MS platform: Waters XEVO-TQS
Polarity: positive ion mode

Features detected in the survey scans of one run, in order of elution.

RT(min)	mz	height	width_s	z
6.83	137.815	2.4e6	12	-
6.83	238.943	2.3e6	11	-
6.85	222.366	3.4e6	12	-
6.85	223.902	3.2e6	9	-
6.85	121.238	2.9e6	11	-
6.85	216.541	2.8e6	15	-
6.85	224.030	2.4e6	5	-
6.87	256.673	3.1e6	27	-
6.87	164.377	2.9e6	14	-
6.87	137.751	2.5e6	19	-
6.87	262.753	2.3e6	7	-
6.87	273.058	2.2e6	8	-
6.88	190.107	3.6e6	39	-
6.88	224.670	3.2e6	11	-
6.88	194.780	3.0e6	16	-
6.88	142.999	2.4e6	7	-
6.90	132.887	3.3e6	15	-
6.90	102.996	2.7e6	8	-
6.90	176.154	2.4e6	7	-
6.90	161.945	2.4e6	10	-
6.92	172.698	3.6e6	27	-
6.92	142.807	2.8e6	14	-
6.92	127.894	2.6e6	9	-
6.92	263.009	2.5e6	11	-
6.92	181.275	2.5e6	12	-
6.93	238.751	3.1e6	14	-
6.93	173.338	2.8e6	13	-
6.95	129.814	3.4e6	18	-
6.95	175.642	3.0e6	11	-
6.95	134.935	2.7e6	7	-
6.95	256.737	2.7e6	9	-
6.95	238.815	2.2e6	10	-
6.97	121.814	3.6e6	63	-
6.97	61.265	3.0e6	6	-
6.97	287.587	2.7e6	17	-
6.97	238.879	2.6e6	21	-
6.97	139.607	2.5e6	5	-
6.97	102.868	2.3e6	8	-
6.98	150.296	3.3e6	6	-
6.98	132.695	3.3e6	17	-
6.98	130.262	3.0e6	16	-
6.98	192.091	2.9e6	12	-
7.00	129.878	2.5e6	17	-
7.02	176.410	3.0e6	19	-
7.02	130.006	3.0e6	45	-
7.03	256.801	3.1e6	21	-
7.03	190.171	3.0e6	11	-
7.03	178.010	2.9e6	7	-
7.03	289.187	2.8e6	5	-
7.03	229.086	2.2e6	8	-
7.05	121.942	3.2e6	46	-
7.05	138.391	2.7e6	25	-
7.07	120.406	3.6e6	5	-
7.07	176.090	3.6e6	11	-
7.07	132.759	3.5e6	21	-
7.07	195.100	3.4e6	88	-
7.07	226.526	3.0e6	39	-
7.08	386.795	3.8e6	16	-
7.08	387.051	3.7e6	12	-
7.08	278.370	2.4e6	12	-
7.10	217.373	3.5e6	7	-
7.10	164.441	3.4e6	10	-
7.10	191.899	3.1e6	32	-
7.10	405.484	3.1e6	6	-
7.10	175.834	2.7e6	10	-
7.10	175.386	2.5e6	10	-
7.10	405.612	2.5e6	6	-
7.12	164.313	3.8e6	60	-
7.12	217.437	3.6e6	5	-
7.12	189.531	3.5e6	17	-
7.12	129.942	3.1e6	13	-
7.12	122.134	2.7e6	14	-
7.12	134.935	2.2e6	4	-
7.13	189.467	3.5e6	5	-
7.13	129.750	3.1e6	11	-
7.13	228.766	2.9e6	7	-
7.15	175.770	3.0e6	9	-
7.15	121.750	3.0e6	7	-
7.15	122.070	2.8e6	8	-
7.17	149.336	3.4e6	28	-
7.17	137.751	2.9e6	15	-
7.17	142.999	2.6e6	8	-
7.19	191.579	3.3e6	16	-
7.19	194.844	3.2e6	18	-
7.19	256.609	3.1e6	12	-
7.19	147.416	2.9e6	10	-
7.19	190.171	2.8e6	6	-
7.19	228.958	2.7e6	20	-
7.19	230.302	2.5e6	12	-
7.20	132.631	3.1e6	19	-
7.20	191.643	3.1e6	13	-
7.20	229.918	3.1e6	8	-
7.22	190.299	2.5e6	5	-
7.24	288.867	3.8e6	61	-
7.24	256.353	2.7e6	10	-
7.25	175.898	2.8e6	9	-
7.27	189.851	3.6e6	60	-
7.27	132.951	3.6e6	55	-
7.27	133.079	3.4e6	18	-
7.27	194.972	3.4e6	21	-
7.27	120.470	3.3e6	34	-
7.27	342.951	3.2e6	6	-
7.29	300.772	3.4e6	9	-
7.29	149.464	3.3e6	44	-
7.30	289.187	3.1e6	8	-
7.30	272.674	2.7e6	8	-
7.32	388.267	3.2e6	8	-
7.32	176.410	3.2e6	8	-
7.32	222.686	3.0e6	6	-
7.32	173.594	2.8e6	17	-
7.32	191.963	2.7e6	6	-
7.32	256.737	2.6e6	18	-
7.34	230.174	3.6e6	9	-
7.34	175.386	2.8e6	7	-
7.34	406.060	2.5e6	7	-
7.35	279.330	3.5e6	41	-
7.35	216.477	3.0e6	7	-
7.35	119.574	2.9e6	5	-
7.39	329.382	3.5e6	8	-
7.39	301.028	3.5e6	8	-
7.39	191.707	3.5e6	14	-
7.39	256.801	3.3e6	17	-
7.39	129.878	3.3e6	5	-
7.39	223.070	3.1e6	14	-
7.40	252.896	3.6e6	6	-
7.40	191.771	3.5e6	29	-
7.40	99.284	3.3e6	10	-
7.40	387.755	3.1e6	13	-
7.42	252.576	3.7e6	5	-
7.42	252.640	3.5e6	8	-
7.42	331.174	3.3e6	13	-
7.42	159.321	3.2e6	14	-
7.42	300.708	2.9e6	22	-
7.42	230.366	2.9e6	10	-
7.44	172.890	3.8e6	15	-
7.44	252.960	3.4e6	9	-
7.44	189.659	3.0e6	6	-
7.45	142.679	3.7e6	8	-
7.45	195.036	3.7e6	14	-
7.45	194.780	3.3e6	22	-
7.47	222.622	3.7e6	16	-
7.47	138.455	3.5e6	53	-
7.47	289.315	3.1e6	22	-
7.50	230.430	2.9e6	11	-
7.52	289.187	3.7e6	18	-
7.54	172.698	3.3e6	23	-
7.54	189.531	3.2e6	11	-
7.55	220.894	3.6e6	7	-
7.55	222.814	3.4e6	5	-
7.57	241.823	3.1e6	10	-
7.59	276.514	3.8e6	6	-
7.59	192.027	3.6e6	13	-
7.59	221.150	3.4e6	5	-
7.59	220.638	3.4e6	7	-
7.59	241.503	2.9e6	6	-
7.60	189.723	3.7e6	86	-
7.60	220.830	3.4e6	7	-
7.60	129.942	2.6e6	11	-
7.62	227.294	3.5e6	8	-
7.64	176.474	3.5e6	6	-
7.64	268.321	2.9e6	6	-
7.65	256.993	3.5e6	16	-
7.67	230.430	2.9e6	11	-
7.69	227.358	3.0e6	10	-
7.70	268.257	3.5e6	8	-
7.72	132.695	3.6e6	13	-
7.74	189.915	3.4e6	17	-
7.74	138.391	3.2e6	9	-
7.74	207.133	2.9e6	5	-
7.75	194.844	3.0e6	5	-
7.75	195.164	3.0e6	13	-
7.77	195.100	3.1e6	9	-
7.80	195.036	3.5e6	6	-
7.80	134.999	3.1e6	8	-
7.80	172.634	2.7e6	8	-
7.80	250.784	2.6e6	10	-
7.82	256.545	3.5e6	15	-
7.82	444.720	3.3e6	5	-
7.82	238.943	3.2e6	21	-
7.82	181.275	3.1e6	15	-
7.82	132.823	2.7e6	6	-
7.84	174.042	3.7e6	16	-
7.84	164.377	3.6e6	24	-
7.84	444.784	3.4e6	6	-
7.84	192.155	3.0e6	20	-
7.85	163.417	3.1e6	8	-
7.87	224.798	3.5e6	11	-
7.87	150.296	3.2e6	7	-
7.89	190.043	3.8e6	8	-
7.89	139.863	3.3e6	10	-
7.89	189.659	3.0e6	7	-
7.90	239.007	3.5e6	5	-
7.90	173.466	3.4e6	10	-
7.90	194.716	3.2e6	9	-
7.92	177.306	3.4e6	13	-
7.92	171.098	2.6e6	7	-
7.94	176.474	3.5e6	19	-
7.95	129.750	3.6e6	6	-
7.95	173.722	3.6e6	65	-
7.95	224.926	3.6e6	8	-
